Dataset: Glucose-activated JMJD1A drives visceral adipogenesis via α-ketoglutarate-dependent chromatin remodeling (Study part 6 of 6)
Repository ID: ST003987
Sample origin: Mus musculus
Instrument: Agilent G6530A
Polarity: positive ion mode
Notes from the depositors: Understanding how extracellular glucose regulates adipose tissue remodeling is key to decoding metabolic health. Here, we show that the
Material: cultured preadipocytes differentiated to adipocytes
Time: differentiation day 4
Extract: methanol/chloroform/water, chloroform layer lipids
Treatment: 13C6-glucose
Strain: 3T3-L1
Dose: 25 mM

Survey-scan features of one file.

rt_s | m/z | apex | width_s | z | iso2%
1033 | 373.258 | 3.7e2 | 8 | - | -
1033 | 219.178 | 3.4e2 | 10 | - | -
1034 | 241.176 | 3.0e2 | 11 | - | -
1035 | 124.094 | 3.2e2 | 17 | - | -
1035 | 835.800 | 3.0e2 | 5 | - | -
1035 | 172.146 | 7.9e2 | 14 | - | -
1035 | 188.127 | 5.9e2 | 7 | - | -
1035 | 884.807 | 5.0e2 | 6 | 1 | -
1035 | 155.072 | 3.0e2 | 18 | - | -
1035 | 288.287 | 2.8e2 | 6 | - | -
1035 | 202.145 | 2.7e2 | 15 | - | -
1036 | 209.201 | 5.7e2 | 59 | - | -
1036 | 127.082 | 3.4e2 | 30 | - | -
1036 | 282.277 | 3.0e2 | 4 | - | -
1036 | 820.735 | 2.6e2 | 11 | - | -
1037 | 150.026 | 5.0e2 | 56 | - | -
1037 | 856.811 | 3.9e2 | 9 | - | -
1037 | 523.506 | 3.5e2 | 10 | 1 | -
1037 | 112.075 | 2.7e2 | 3 | - | -
1037 | 857.802 | 2.6e2 | 11 | - | -
1037 | 366.372 | 9.5e2 | 289 | - | -
1037 | 419.318 | 3.2e2 | 6 | - | -
1038 | 139.117 | 2.7e2 | 10 | - | -
1039 | 255.232 | 4.6e2 | 25 | - | -
1039 | 203.125 | 3.2e2 | 34 | - | -
1039 | 902.822 | 2.9e2 | 7 | - | -
1039 | 426.366 | 4.6e2 | 107 | - | -
1039 | 408.214 | 3.3e2 | 11 | - | -
1040 | 252.187 | 8.4e2 | 48 | - | -
1040 | 109.101 | 3.9e2 | 7 | - | -
1040 | 183.094 | 3.3e2 | 6 | - | -
1040 | 924.009 | 2.8e2 | 31 | - | -
1040 | 128.108 | 2.8e2 | 19 | - | -
1040 | 205.143 | 2.6e2 | 9 | - | -
1041 | 910.827 | 5.0e2 | 12 | - | -
1041 | 885.828 | 3.9e2 | 7 | 1 | -
1042 | 283.268 | 2.7e2 | 9 | - | -
1042 | 887.840 | 2.7e2 | 8 | - | -
1043 | 911.826 | 3.5e2 | 13 | 1 | -
1043 | 129.053 | 2.6e2 | 3 | - | -
